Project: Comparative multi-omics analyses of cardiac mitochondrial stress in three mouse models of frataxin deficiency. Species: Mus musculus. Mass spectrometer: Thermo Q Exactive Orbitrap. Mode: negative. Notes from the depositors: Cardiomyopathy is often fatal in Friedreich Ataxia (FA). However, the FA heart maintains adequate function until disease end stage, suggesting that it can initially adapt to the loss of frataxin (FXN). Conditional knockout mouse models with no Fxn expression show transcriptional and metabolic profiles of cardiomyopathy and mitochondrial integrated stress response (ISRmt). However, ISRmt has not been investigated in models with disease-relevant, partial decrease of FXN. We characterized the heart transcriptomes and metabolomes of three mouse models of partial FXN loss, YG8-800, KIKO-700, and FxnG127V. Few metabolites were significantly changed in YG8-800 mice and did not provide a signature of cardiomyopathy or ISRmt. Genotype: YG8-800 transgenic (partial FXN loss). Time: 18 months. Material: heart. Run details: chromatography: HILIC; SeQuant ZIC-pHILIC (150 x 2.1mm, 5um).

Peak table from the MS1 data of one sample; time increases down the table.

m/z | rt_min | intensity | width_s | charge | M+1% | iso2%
134.943 | 10.89 | 8.7e4 | 5 | - | - | -
198.054 | 10.89 | 8.3e4 | 6 | - | - | -
198.954 | 10.89 | 8.1e4 | 6 | - | - | -
174.964 | 10.89 | 7.6e4 | 5 | - | - | -
305.064 | 10.89 | 5.8e4 | 16 | - | - | -
558.064 | 10.89 | 5.8e4 | 7 | - | - | -
77.566 | 10.89 | 5.6e4 | 11 | - | - | -
243.099 | 10.89 | 5.4e4 | 15 | - | - | -
112.015 | 10.89 | 5.2e4 | 31 | - | - | -
254.938 | 10.89 | 4.8e4 | 5 | - | - | -
405.108 | 10.89 | 4.8e4 | 6 | - | - | -
231.027 | 10.89 | 4.4e4 | 8 | - | - | -
317.064 | 10.89 | 4.4e4 | 5 | - | - | -
272.089 | 10.89 | 3.5e4 | 7 | - | - | -
220.082 | 10.89 | 3.4e4 | 52 | - | - | -
115.999 | 10.89 | 2.9e4 | 11 | - | - | -
118.015 | 10.89 | 2.6e4 | 12 | - | - | -
148.061 | 10.91 | 2.8e5 | 7 | - | - | -
229.083 | 10.91 | 2.4e5 | 10 | - | - | -
94.925 | 10.91 | 2.2e5 | 13 | - | - | -
132.946 | 10.91 | 2.0e5 | 7 | - | - | -
78.959 | 10.91 | 1.5e5 | 7 | - | - | -
286.912 | 10.91 | 1.4e5 | 10 | - | - | -
94.990 | 10.91 | 1.3e5 | 13 | - | - | -
273.101 | 10.91 | 1.3e5 | 12 | - | - | -
172.958 | 10.91 | 1.3e5 | 10 | - | - | -
188.093 | 10.91 | 1.0e5 | 11 | - | - | -
154.975 | 10.91 | 1.0e5 | 12 | - | - | -
421.035 | 10.91 | 1.0e5 | 10 | - | - | -
877.157 | 10.91 | 9.5e4 | 8 | - | - | -
423.033 | 10.91 | 9.5e4 | 8 | - | - | -
212.928 | 10.91 | 9.0e4 | 16 | - | - | -
130.015 | 10.91 | 8.5e4 | 17 | - | - | -
152.996 | 10.91 | 8.4e4 | 16 | - | - | -
215.056 | 10.91 | 7.7e4 | 32 | - | - | -
147.041 | 10.91 | 7.4e4 | 8 | - | - | -
362.103 | 10.91 | 7.1e4 | 7 | - | - | -
288.909 | 10.91 | 6.8e4 | 7 | - | - | -
277.051 | 10.91 | 6.5e4 | 10 | - | - | -
216.013 | 10.91 | 6.4e4 | 300 | - | - | -
141.019 | 10.91 | 5.8e4 | 6 | - | - | -
155.035 | 10.91 | 5.5e4 | 27 | - | - | -
210.033 | 10.91 | 5.4e4 | 20 | - | - | -
344.146 | 10.91 | 4.6e4 | 6 | - | - | -
213.017 | 10.91 | 4.5e4 | 10 | - | - | -
282.065 | 10.91 | 4.2e4 | 6 | - | - | -
140.976 | 10.91 | 3.9e4 | 7 | - | - | -
108.902 | 10.91 | 3.7e4 | 11 | - | - | -
162.975 | 10.91 | 3.6e4 | 5 | - | - | -
118.969 | 10.91 | 3.5e4 | 22 | - | - | -
201.052 | 10.91 | 3.4e4 | 16 | - | - | -
130.042 | 10.91 | 3.3e4 | 15 | - | - | -
140.046 | 10.91 | 3.0e4 | 24 | - | - | -
152.872 | 10.93 | 2.4e5 | 12 | - | - | -
140.012 | 10.93 | 2.0e5 | 6 | - | - | -
154.869 | 10.93 | 1.7e5 | 12 | - | - | -
190.036 | 10.93 | 1.5e5 | 15 | - | - | -
160.977 | 10.93 | 1.4e5 | 5 | - | - | -
72.009 | 10.93 | 1.2e5 | 7 | - | - | -
198.008 | 10.93 | 9.3e4 | 17 | - | - | -
104.039 | 10.93 | 6.6e4 | 6 | - | - | -
228.009 | 10.93 | 6.6e4 | 18 | - | - | -
233.067 | 10.93 | 5.9e4 | 15 | - | - | -
417.180 | 10.93 | 5.8e4 | 10 | - | - | -
330.919 | 10.93 | 5.2e4 | 21 | - | - | -
246.020 | 10.93 | 4.5e4 | 7 | - | - | -
275.098 | 10.93 | 4.1e4 | 10 | - | - | -
129.024 | 10.93 | 3.8e4 | 10 | - | - | -
154.993 | 10.93 | 3.7e4 | 13 | - | - | -
339.063 | 10.93 | 3.5e4 | 10 | - | - | -
100.988 | 10.93 | 3.2e4 | 13 | - | - | -
191.028 | 10.93 | 3.1e4 | 10 | - | - | -
269.014 | 10.96 | 1.7e5 | 10 | - | - | -
218.049 | 10.96 | 1.6e5 | 7 | - | - | -
318.076 | 10.96 | 1.6e5 | 10 | 1 | 21 | -
174.041 | 10.96 | 1.1e5 | 23 | - | - | -
354.022 | 10.96 | 6.9e4 | 7 | - | - | -
204.015 | 10.96 | 6.3e4 | 22 | - | - | -
268.018 | 10.96 | 6.0e4 | 7 | - | - | -
299.025 | 10.96 | 5.5e4 | 11 | - | - | -
212.883 | 10.96 | 5.4e4 | 10 | - | - | -
272.007 | 10.96 | 5.1e4 | 7 | - | - | -
332.059 | 10.96 | 4.6e4 | 12 | - | - | -
154.026 | 10.96 | 4.4e4 | 29 | - | - | -
176.092 | 10.96 | 4.0e4 | 9 | - | - | -
293.176 | 10.96 | 4.0e4 | 11 | - | - | -
209.066 | 10.96 | 3.1e4 | 7 | - | - | -
249.022 | 10.98 | 2.9e5 | 5 | - | - | -
214.996 | 10.98 | 2.0e5 | 20 | - | - | -
78.919 | 10.98 | 1.7e5 | 15 | - | - | -
346.070 | 10.98 | 1.1e5 | 8 | - | - | -
170.024 | 10.98 | 9.0e4 | 11 | - | - | -
158.082 | 10.98 | 7.7e4 | 449 | - | - | -
132.030 | 10.98 | 6.2e4 | 20 | - | - | -
167.837 | 10.98 | 5.7e4 | 15 | - | - | -
302.055 | 10.98 | 5.6e4 | 12 | - | - | -
169.834 | 10.98 | 5.2e4 | 15 | - | - | -
259.093 | 10.98 | 4.0e4 | 5 | - | - | -
196.986 | 10.98 | 4.0e4 | 16 | - | - | -
142.014 | 10.98 | 3.9e4 | 51 | - | - | -
299.103 | 11.00 | 2.6e5 | 6 | - | - | -
140.072 | 11.00 | 2.2e5 | 41 | - | - | -
80.917 | 11.00 | 1.9e5 | 15 | - | - | -
256.012 | 11.00 | 1.7e5 | 9 | - | - | -
134.865 | 11.00 | 8.1e4 | 7 | - | - | -
187.097 | 11.00 | 6.9e4 | 41 | - | - | -
161.994 | 11.00 | 5.2e4 | 6 | - | - | -
346.991 | 11.00 | 3.5e4 | 7 | - | - | -
129.092 | 11.00 | 3.1e4 | 9 | - | - | -
177.048 | 11.00 | 2.4e4 | 9 | - | - | -
254.015 | 11.02 | 2.1e5 | 7 | - | - | -
390.981 | 11.02 | 1.6e5 | 7 | - | - | -
254.882 | 11.02 | 1.2e5 | 9 | - | - | -
252.884 | 11.02 | 1.1e5 | 11 | - | - | -
837.197 | 11.02 | 6.1e4 | 6 | - | - | -
175.086 | 11.02 | 5.6e4 | 12 | - | - | -
313.004 | 11.02 | 4.8e4 | 9 | - | - | -
150.019 | 11.02 | 4.3e4 | 59 | - | - | -
272.944 | 11.02 | 4.3e4 | 5 | - | - | -
100.961 | 11.02 | 4.1e4 | 110 | - | - | -
250.093 | 11.02 | 4.0e4 | 15 | - | - | -
300.096 | 11.02 | 3.6e4 | 5 | - | - | -
389.985 | 11.02 | 3.3e4 | 5 | - | - | -
149.988 | 11.02 | 2.7e4 | 9 | - | - | -
193.035 | 11.02 | 2.6e4 | 7 | - | - | -
232.047 | 11.04 | 1.2e5 | 7 | - | - | -
349.184 | 11.04 | 8.9e4 | 6 | - | - | -
461.973 | 11.04 | 5.0e4 | 5 | - | - | -
493.052 | 11.04 | 4.9e4 | 6 | - | - | -
343.082 | 11.04 | 3.6e4 | 10 | - | - | -
201.040 | 11.04 | 3.4e4 | 12 | - | - | -
533.136 | 11.04 | 3.3e4 | 10 | - | - | -
169.087 | 11.04 | 2.7e4 | 6 | - | - | -
212.979 | 11.04 | 2.7e4 | 7 | - | - | -
194.906 | 11.06 | 1.8e5 | 10 | - | - | -
502.010 | 11.06 | 9.7e4 | 11 | - | - | -
520.020 | 11.06 | 5.0e4 | 9 | - | - | -
445.110 | 11.06 | 4.5e4 | 7 | - | - | -
200.056 | 11.06 | 4.0e4 | 15 | - | - | -
130.042 | 11.06 | 3.4e4 | 6 | - | - | -
654.177 | 11.06 | 3.4e4 | 5 | - | - | -
557.143 | 11.06 | 3.3e4 | 22 | - | - | -
119.039 | 11.06 | 3.2e4 | 12 | - | - | -
126.905 | 11.06 | 3.2e4 | 10 | - | - | -
177.048 | 11.06 | 2.8e4 | 10 | - | - | -
89.027 | 11.06 | 2.2e4 | 5 | - | - | -
471.070 | 11.08 | 2.5e5 | 13 | - | - | -
356.104 | 11.08 | 7.4e4 | 18 | - | - | -
268.050 | 11.08 | 5.9e4 | 12 | - | - | -
150.001 | 11.08 | 4.4e4 | 9 | - | - | -
157.062 | 11.08 | 4.3e4 | 28 | - | - | -
149.010 | 11.08 | 2.4e4 | 12 | - | - | -
281.027 | 11.10 | 6.7e4 | 12 | - | - | -
543.133 | 11.10 | 5.0e4 | 5 | - | - | -
383.047 | 11.10 | 5.0e4 | 18 | - | - | -
149.988 | 11.10 | 3.0e4 | 24 | - | - | -
296.082 | 11.10 | 2.3e4 | 6 | - | - | -
272.045 | 11.12 | 2.6e5 | 18 | - | - | -
122.025 | 11.12 | 2.2e5 | 177 | - | - | -
360.087 | 11.12 | 1.6e5 | 13 | 1 | 20 | -
336.093 | 11.12 | 4.7e4 | 11 | - | - | -
167.035 | 11.12 | 3.8e4 | 55 | - | - | -
119.030 | 11.12 | 3.4e4 | 28 | - | - | -
888.630 | 11.12 | 3.2e4 | 10 | - | - | -
159.102 | 11.12 | 2.8e4 | 22 | - | - | -
111.045 | 11.12 | 2.5e4 | 40 | - | - | -
158.127 | 11.12 | 2.4e4 | 17 | - | - | -
537.098 | 11.12 | 2.2e4 | 8 | - | - | -
445.981 | 11.14 | 2.2e5 | 12 | 1 | 18 | -
78.958 | 11.14 | 1.7e5 | 8 | - | - | -
753.085 | 11.14 | 1.5e5 | 13 | 1 | 30 | -
78.957 | 11.14 | 1.2e5 | 13 | - | - | -
818.133 | 11.14 | 4.1e4 | 9 | - | - | -
512.103 | 11.14 | 3.5e4 | 8 | - | - | -
401.057 | 11.14 | 3.4e4 | 16 | - | - | -
182.046 | 11.14 | 3.0e4 | 13 | - | - | -
146.013 | 11.14 | 2.9e4 | 22 | - | - | -
140.046 | 11.14 | 2.7e4 | 22 | - | - | -
77.016 | 11.16 | 2.5e5 | 11 | - | - | -
664.118 | 11.16 | 2.3e5 | 12 | 1 | 27 | -
77.015 | 11.16 | 1.1e5 | 11 | - | - | -
526.083 | 11.16 | 4.1e4 | 11 | - | - | -
203.023 | 11.16 | 4.0e4 | 66 | - | - | -
877.639 | 11.16 | 3.5e4 | 6 | - | - | -
86.516 | 11.18 | 1.8e5 | 12 | - | - | -
444.033 | 11.18 | 1.7e5 | 16 | - | - | -
299.037 | 11.18 | 1.4e5 | 15 | - | - | -
124.004 | 11.18 | 1.3e5 | 107 | - | - | -
688.172 | 11.18 | 1.2e5 | 16 | 1 | 28 | -
332.045 | 11.18 | 7.8e4 | 16 | - | - | -
542.114 | 11.18 | 7.0e4 | 13 | - | - | -
508.072 | 11.18 | 4.2e4 | 12 | - | - | -
96.967 | 11.18 | 4.1e4 | 8 | - | - | -
163.004 | 11.18 | 3.7e4 | 11 | - | - | -
299.053 | 11.18 | 3.2e4 | 7 | - | - | -
409.051 | 11.18 | 2.6e4 | 10 | - | - | -
162.041 | 11.18 | 2.4e4 | 10 | - | - | -
556.093 | 11.20 | 2.1e5 | 12 | 1 | 18 | -
341.109 | 11.20 | 9.6e4 | 17 | - | - | -
502.038 | 11.20 | 6.9e4 | 8 | - | - | -
190.014 | 11.20 | 6.2e4 | 131 | - | - | -
121.039 | 11.20 | 5.7e4 | 131 | - | - | -
179.997 | 11.20 | 5.4e4 | 35 | - | - | -
185.082 | 11.20 | 4.6e4 | 58 | - | - | -
150.001 | 11.20 | 4.5e4 | 7 | - | - | -
78.959 | 11.20 | 4.4e4 | 10 | - | - | -
443.039 | 11.20 | 4.2e4 | 11 | - | - | -
138.056 | 11.20 | 3.4e4 | 29 | - | - | -
166.014 | 11.20 | 3.0e4 | 27 | - | - | -
150.056 | 11.20 | 2.8e4 | 28 | - | - | -
382.033 | 11.20 | 2.8e4 | 16 | - | - | -
163.040 | 11.20 | 2.6e4 | 26 | - | - | -
420.549 | 11.22 | 1.6e5 | 15 | 2 | 33 | -
78.958 | 11.22 | 1.6e5 | 7 | - | - | -
980.187 | 11.22 | 7.0e4 | 10 | - | - | -
218.035 | 11.22 | 5.8e4 | 10 | - | - | -
401.130 | 11.22 | 5.1e4 | 18 | - | - | -
263.035 | 11.22 | 3.8e4 | 102 | - | - | -
122.025 | 11.24 | 2.1e5 | 22 | - | - | -
876.185 | 11.24 | 1.5e5 | 10 | 1 | 37 | -
368.038 | 11.24 | 7.8e4 | 13 | - | - | -
122.985 | 11.24 | 3.4e4 | 10 | - | - | -
117.075 | 11.24 | 3.0e4 | 33 | - | - | -
238.108 | 11.24 | 2.7e4 | 19 | - | - | -
125.044 | 11.24 | 2.3e4 | 48 | - | - | -
611.125 | 11.26 | 3.7e4 | 7 | - | - | -
144.045 | 11.26 | 3.1e4 | 29 | - | - | -
177.032 | 11.26 | 2.9e4 | 17 | - | - | -
284.045 | 11.26 | 2.5e4 | 8 | - | - | -
189.031 | 11.26 | 2.2e4 | 19 | - | - | -
150.042 | 11.26 | 2.1e4 | 12 | - | - | -
307.067 | 11.28 | 8.6e4 | 8 | - | - | -
361.066 | 11.28 | 6.9e4 | 21 | - | - | -
150.991 | 11.28 | 5.3e4 | 62 | - | - | -
217.003 | 11.28 | 4.3e4 | 34 | - | - | -
135.050 | 11.28 | 4.3e4 | 32 | - | - | -
898.167 | 11.28 | 3.0e4 | 10 | - | - | -
418.092 | 11.28 | 2.9e4 | 11 | - | - | -
148.040 | 11.28 | 2.8e4 | 15 | - | - | -
177.019 | 11.28 | 2.3e4 | 8 | - | - | -
159.066 | 11.30 | 2.4e5 | 12 | 1 | 7 | -
671.156 | 11.30 | 1.5e5 | 10 | 1 | 25 | -
593.144 | 11.30 | 7.1e4 | 10 | - | - | -
72.574 | 11.30 | 5.4e4 | 7 | - | - | -
510.062 | 11.30 | 4.0e4 | 10 | - | - | -
297.076 | 11.30 | 3.4e4 | 9 | - | - | -
215.023 | 11.30 | 2.6e4 | 9 | - | - | -
362.050 | 11.30 | 2.5e4 | 16 | - | - | -
243.098 | 11.32 | 8.7e4 | 9 | - | - | -
836.206 | 11.32 | 3.5e4 | 6 | - | - | -
171.041 | 11.32 | 2.5e4 | 10 | - | - | -
89.007 | 11.32 | 2.5e4 | 18 | - | - | -
151.061 | 11.32 | 2.5e4 | 16 | - | - | -
127.076 | 11.32 | 2.3e4 | 19 | - | - | -
72.573 | 11.32 | 2.2e4 | 7 | - | - | -
675.121 | 11.34 | 1.7e5 | 11 | 1 | 22 | -
498.103 | 11.34 | 1.7e5 | 11 | 1 | 20 | -
114.936 | 11.34 | 1.2e5 | 167 | - | - | -
306.091 | 11.34 | 1.0e5 | 12 | - | - | -
187.061 | 11.34 | 7.5e4 | 11 | - | - | -
697.103 | 11.34 | 5.3e4 | 15 | - | - | -
403.060 | 11.34 | 4.6e4 | 10 | - | - | -
489.143 | 11.34 | 4.6e4 | 10 | - | - | -
278.034 | 11.34 | 4.5e4 | 12 | - | - | -
285.022 | 11.34 | 4.1e4 | 10 | - | - | -
202.026 | 11.34 | 3.2e4 | 26 | - | - | -
350.040 | 11.34 | 3.1e4 | 5 | - | - | -
115.051 | 11.34 | 2.3e4 | 28 | - | - | -
462.059 | 11.34 | 2.2e4 | 6 | - | - | -
194.906 | 11.36 | 1.7e5 | 13 | - | - | -
268.086 | 11.36 | 1.1e5 | 10 | - | - | -
110.008 | 11.36 | 8.7e4 | 221 | - | - | -
297.022 | 11.36 | 6.6e4 | 12 | - | - | -
406.001 | 11.36 | 6.0e4 | 11 | - | - | -
302.045 | 11.36 | 5.5e4 | 16 | - | - | -
205.072 | 11.36 | 5.3e4 | 22 | - | - | -
125.900 | 11.36 | 4.6e4 | 23 | - | - | -
306.218 | 11.36 | 4.3e4 | 10 | - | - | -
208.934 | 11.36 | 3.9e4 | 10 | - | - | -
226.996 | 11.36 | 3.5e4 | 10 | - | - | -
148.015 | 11.36 | 3.0e4 | 18 | - | - | -
149.989 | 11.36 | 3.0e4 | 10 | - | - | -
135.020 | 11.36 | 2.8e4 | 17 | - | - | -
142.998 | 11.36 | 2.6e4 | 5 | - | - | -
119.031 | 11.36 | 2.6e4 | 24 | - | - | -
433.086 | 11.36 | 2.3e4 | 10 | - | - | -
76.521 | 11.38 | 6.2e4 | 12 | - | - | -
288.065 | 11.38 | 4.3e4 | 24 | - | - | -
390.981 | 11.38 | 3.9e4 | 13 | - | - | -
272.883 | 11.38 | 3.1e4 | 7 | - | - | -
124.051 | 11.38 | 2.6e4 | 13 | - | - | -
359.051 | 11.38 | 2.4e4 | 9 | - | - | -
635.142 | 11.40 | 2.6e5 | 9 | 1 | 27 | -
233.030 | 11.40 | 1.7e5 | 24 | - | - | -
631.177 | 11.40 | 1.1e5 | 10 | 1 | 23 | -
356.059 | 11.40 | 1.0e5 | 12 | - | - | -
377.002 | 11.40 | 6.0e4 | 11 | - | - | -
404.054 | 11.40 | 5.0e4 | 16 | - | - | -
299.025 | 11.40 | 4.7e4 | 12 | - | - | -
982.205 | 11.40 | 4.2e4 | 6 | - | - | -
516.118 | 11.40 | 4.2e4 | 15 | - | - | -
250.031 | 11.40 | 4.1e4 | 7 | - | - | -
429.050 | 11.40 | 3.5e4 | 26 | - | - | -
354.061 | 11.40 | 3.4e4 | 13 | - | - | -
300.029 | 11.40 | 3.1e4 | 9 | - | - | -
195.906 | 11.40 | 3.1e4 | 9 | - | - | -
177.048 | 11.40 | 2.7e4 | 10 | - | - | -
449.108 | 11.40 | 2.5e4 | 12 | - | - | -
364.985 | 11.40 | 2.5e4 | 11 | - | - | -
165.067 | 11.40 | 2.4e4 | 13 | - | - | -
175.025 | 11.40 | 2.3e4 | 9 | - | - | -
488.162 | 11.40 | 2.1e4 | 9 | - | - | -
321.087 | 11.42 | 2.0e5 | 17 | 1 | 13 | -
338.066 | 11.42 | 1.6e5 | 21 | - | - | -
272.089 | 11.42 | 1.4e5 | 22 | - | - | -
267.065 | 11.42 | 1.1e5 | 17 | - | - | -
657.124 | 11.42 | 7.4e4 | 9 | - | - | -
559.138 | 11.42 | 5.1e4 | 6 | - | - | -
152.071 | 11.42 | 2.5e4 | 27 | - | - | -
203.056 | 11.42 | 2.3e4 | 15 | - | - | -
211.001 | 11.42 | 2.1e4 | 19 | - | - | -
475.112 | 11.44 | 2.1e5 | 11 | 1 | 23 | -
304.061 | 11.44 | 1.5e5 | 17 | - | - | -
306.041 | 11.44 | 6.8e4 | 17 | - | - | -
281.027 | 11.44 | 6.0e4 | 8 | - | - | -
320.055 | 11.44 | 4.8e4 | 11 | - | - | -
193.035 | 11.44 | 4.6e4 | 16 | - | - | -
274.039 | 11.44 | 4.3e4 | 10 | - | - | -
453.073 | 11.44 | 3.3e4 | 9 | - | - | -
426.035 | 11.44 | 2.8e4 | 8 | - | - | -
344.032 | 11.44 | 2.8e4 | 11 | - | - | -
176.035 | 11.44 | 2.5e4 | 22 | - | - | -
117.039 | 11.44 | 2.2e4 | 16 | - | - | -
123.902 | 11.46 | 1.1e5 | 48 | - | - | -
294.993 | 11.46 | 6.1e4 | 41 | - | - | -
519.075 | 11.46 | 6.0e4 | 8 | - | - | -
239.077 | 11.46 | 5.3e4 | 13 | - | - | -
280.103 | 11.46 | 4.9e4 | 11 | - | - | -
138.982 | 11.46 | 4.7e4 | 23 | - | - | -
189.077 | 11.46 | 3.6e4 | 19 | - | - | -
453.136 | 11.46 | 3.5e4 | 7 | - | - | -
126.905 | 11.46 | 3.1e4 | 12 | - | - | -
253.217 | 11.46 | 2.9e4 | 10 | - | - | -
493.128 | 11.46 | 2.8e4 | 6 | - | - | -
130.042 | 11.46 | 2.5e4 | 5 | - | - | -
497.094 | 11.48 | 1.6e5 | 16 | - | - | -
423.030 | 11.48 | 5.9e4 | 24 | - | - | -
331.072 | 11.48 | 5.0e4 | 19 | - | - | -
537.072 | 11.48 | 4.9e4 | 18 | - | - | -
326.072 | 11.48 | 4.8e4 | 8 | - | - | -
329.112 | 11.48 | 4.6e4 | 12 | - | - | -
112.988 | 11.48 | 3.5e4 | 11 | - | - | -
131.054 | 11.48 | 3.1e4 | 42 | - | - | -
146.036 | 11.50 | 2.8e5 | 10 | - | - | -
493.109 | 11.50 | 1.8e5 | 16 | 1 | 22 | -
156.001 | 11.50 | 8.8e4 | 128 | - | - | -
87.045 | 11.50 | 7.5e4 | 16 | - | - | -
136.991 | 11.50 | 6.0e4 | 161 | - | - | -
141.056 | 11.50 | 4.5e4 | 18 | - | - | -
152.046 | 11.50 | 4.3e4 | 30 | - | - | -
388.099 | 11.50 | 3.4e4 | 8 | - | - | -
664.118 | 11.50 | 3.2e4 | 11 | - | - | -
515.090 | 11.52 | 2.4e5 | 14 | 1 | 22 | -
245.971 | 11.52 | 2.1e5 | 13 | - | - | -
293.042 | 11.52 | 1.6e5 | 15 | - | - | -
304.079 | 11.52 | 1.5e5 | 8 | - | - | -
359.044 | 11.52 | 1.2e5 | 13 | - | - | -
506.098 | 11.52 | 1.1e5 | 12 | - | - | -
337.051 | 11.52 | 5.8e4 | 14 | - | - | -
464.110 | 11.52 | 5.5e4 | 10 | - | - | -
343.091 | 11.52 | 5.3e4 | 8 | - | - | -
309.039 | 11.52 | 4.7e4 | 14 | - | - | -
271.060 | 11.52 | 4.2e4 | 6 | - | - | -
151.999 | 11.52 | 4.0e4 | 68 | - | - | -
343.126 | 11.52 | 3.9e4 | 8 | - | - | -
336.087 | 11.52 | 3.7e4 | 11 | - | - | -
228.049 | 11.54 | 2.8e5 | 18 | - | - | -
331.055 | 11.54 | 1.9e5 | 12 | 1 | 11 | -
357.134 | 11.54 | 1.7e5 | 13 | - | - | -
244.022 | 11.54 | 1.3e5 | 14 | - | - | -
191.056 | 11.54 | 1.3e5 | 260 | - | - | -
134.000 | 11.54 | 1.0e5 | 164 | - | - | -
145.618 | 11.54 | 8.2e4 | 8 | - | - | -
206.012 | 11.54 | 7.7e4 | 8 | - | - | -
232.082 | 11.54 | 7.1e4 | 10 | - | - | -
335.055 | 11.54 | 6.1e4 | 7 | - | - | -
199.170 | 11.54 | 5.5e4 | 441 | - | - | -
146.475 | 11.54 | 5.5e4 | 11 | - | - | -
138.031 | 11.54 | 5.4e4 | 30 | - | - | -
528.079 | 11.54 | 5.0e4 | 10 | - | - | -
276.072 | 11.54 | 3.8e4 | 10 | - | - | -
316.114 | 11.54 | 3.6e4 | 8 | - | - | -
331.046 | 11.54 | 3.0e4 | 10 | - | - | -
317.057 | 11.56 | 1.5e5 | 11 | - | - | -
308.098 | 11.56 | 1.4e5 | 8 | - | - | -
183.971 | 11.56 | 1.2e5 | 14 | - | - | -
144.067 | 11.56 | 9.2e4 | 6 | - | - | -
201.981 | 11.56 | 8.0e4 | 12 | - | - | -
353.037 | 11.56 | 7.7e4 | 13 | - | - | -
126.056 | 11.56 | 4.8e4 | 60 | - | - | -
